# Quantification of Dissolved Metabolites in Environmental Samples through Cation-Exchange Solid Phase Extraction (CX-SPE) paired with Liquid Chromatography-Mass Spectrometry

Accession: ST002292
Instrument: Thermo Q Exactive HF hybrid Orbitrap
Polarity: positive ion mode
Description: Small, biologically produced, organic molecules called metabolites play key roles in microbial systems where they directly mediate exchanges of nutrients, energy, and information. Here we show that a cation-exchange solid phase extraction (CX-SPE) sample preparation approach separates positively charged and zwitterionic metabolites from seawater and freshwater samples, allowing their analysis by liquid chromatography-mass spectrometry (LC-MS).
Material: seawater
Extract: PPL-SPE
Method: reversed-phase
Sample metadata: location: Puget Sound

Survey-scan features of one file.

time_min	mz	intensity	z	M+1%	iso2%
0.63	311.949	1.3e6	-	-	-
0.63	122.028	1.2e6	-	-	-
0.63	159.560	1.1e6	-	-	-
0.63	292.961	1.1e6	-	-	-
0.63	383.860	1.1e6	-	-	-
0.63	275.973	1.1e6	-	-	-
0.63	171.006	1.0e6	-	-	-
0.63	272.998	1.0e6	-	-	-
0.63	101.053	9.5e5	-	-	-
0.63	244.024	9.2e5	-	-	-
0.64	143.004	5.4e7	-	-	-
0.64	110.009	4.0e7	1	4	12
0.64	125.986	3.2e7	1	4	-
0.64	159.017	3.2e7	1	6	45
0.64	128.019	3.1e7	1	3	15
0.64	141.051	2.3e7	-	-	-
0.64	117.991	9.3e6	-	-	-
0.64	144.982	6.7e6	-	-	-
0.64	100.025	6.6e6	-	-	-
0.64	143.997	4.6e6	-	-	-
0.64	283.910	4.5e6	-	-	-
0.64	129.020	4.1e6	-	-	-
0.64	160.018	3.9e6	-	-	-
0.64	231.971	3.7e6	-	-	-
0.64	146.980	3.1e6	-	-	-
0.64	331.913	3.0e6	-	-	-
0.64	122.020	2.5e6	-	-	-
0.64	143.920	2.1e6	-	-	-
0.64	379.866	2.0e6	-	-	-
0.64	251.970	1.8e6	-	-	-
0.64	301.921	1.8e6	-	-	-
0.64	194.930	1.6e6	-	-	-
0.64	163.012	1.5e6	-	-	-
0.64	146.030	1.2e6	-	-	-
0.64	221.942	9.3e5	-	-	-
0.64	244.958	7.3e6	1	25	86
0.64	254.987	5.0e6	1	29	57
0.64	260.936	2.2e6	-	-	-
0.64	262.933	1.8e6	-	-	-
0.64	350.943	1.4e6	-	-	-
0.65	294.885	1.3e6	-	-	-
0.65	284.936	1.3e6	-	-	-
0.65	196.961	6.9e6	-	-	-
0.65	168.966	6.0e6	-	-	-
0.65	198.965	2.5e6	-	-	-
0.65	217.894	2.2e6	-	-	-
0.65	157.939	2.1e6	-	-	-
0.65	200.962	2.1e6	-	-	-
0.65	159.936	1.4e6	-	-	-
0.65	175.949	8.6e5	-	-	-
0.65	408.798	8.4e5	-	-	-
0.65	290.884	7.5e5	-	-	-
0.65	219.891	7.3e5	-	-	-
0.65	466.757	6.8e5	-	-	-
0.65	328.749	6.7e5	-	-	-
0.65	173.916	6.6e5	-	-	-
0.65	177.946	6.5e5	-	-	-
0.65	190.848	6.3e5	-	-	-
0.65	231.875	5.6e5	-	-	-
0.65	380.803	5.4e5	-	-	-
0.65	202.959	5.3e5	-	-	-
0.65	192.845	5.1e5	-	-	-
0.65	175.913	4.8e5	-	-	-
0.66	292.785	5.4e6	1	10	71
0.66	350.744	4.5e6	1	12	85
0.66	236.072	4.2e6	1	10	-
0.66	234.826	3.3e6	1	12	52
0.66	290.788	3.3e6	1	13	-
0.66	232.829	2.4e6	-	-	-
0.66	275.853	2.1e6	-	-	-
0.66	348.747	2.0e6	1	14	-
0.66	215.897	1.9e6	-	-	-
0.66	176.868	1.9e6	-	-	-
0.66	354.738	1.8e6	-	-	-
0.66	174.871	1.7e6	-	-	-
0.66	224.956	1.7e6	-	-	-
0.66	273.856	1.4e6	-	-	-
0.66	372.834	1.4e6	-	-	-
0.66	296.779	1.4e6	-	-	-
0.66	370.837	1.3e6	-	-	-
0.66	312.879	1.2e6	-	-	-
0.66	277.850	1.2e6	-	-	-
0.66	430.793	9.6e5	-	-	-
0.66	250.804	8.7e5	-	-	-
0.66	302.814	8.3e5	-	-	-
0.66	460.757	7.7e5	-	-	-
0.66	428.796	6.9e5	-	-	-
0.66	308.763	6.9e5	-	-	-
0.66	488.752	6.9e5	-	-	-
0.66	344.839	6.8e5	-	-	-
0.66	462.754	6.4e5	-	-	-
0.66	300.817	6.2e5	-	-	-
0.66	546.710	6.1e5	-	-	-
0.66	340.873	6.0e5	-	-	-
0.66	248.807	5.8e5	-	-	-
0.66	458.760	5.8e5	-	-	-
0.66	414.694	5.7e5	-	-	-
0.66	342.842	5.5e5	-	-	-
0.66	418.731	5.5e5	-	-	-
0.66	356.735	5.4e5	-	-	-
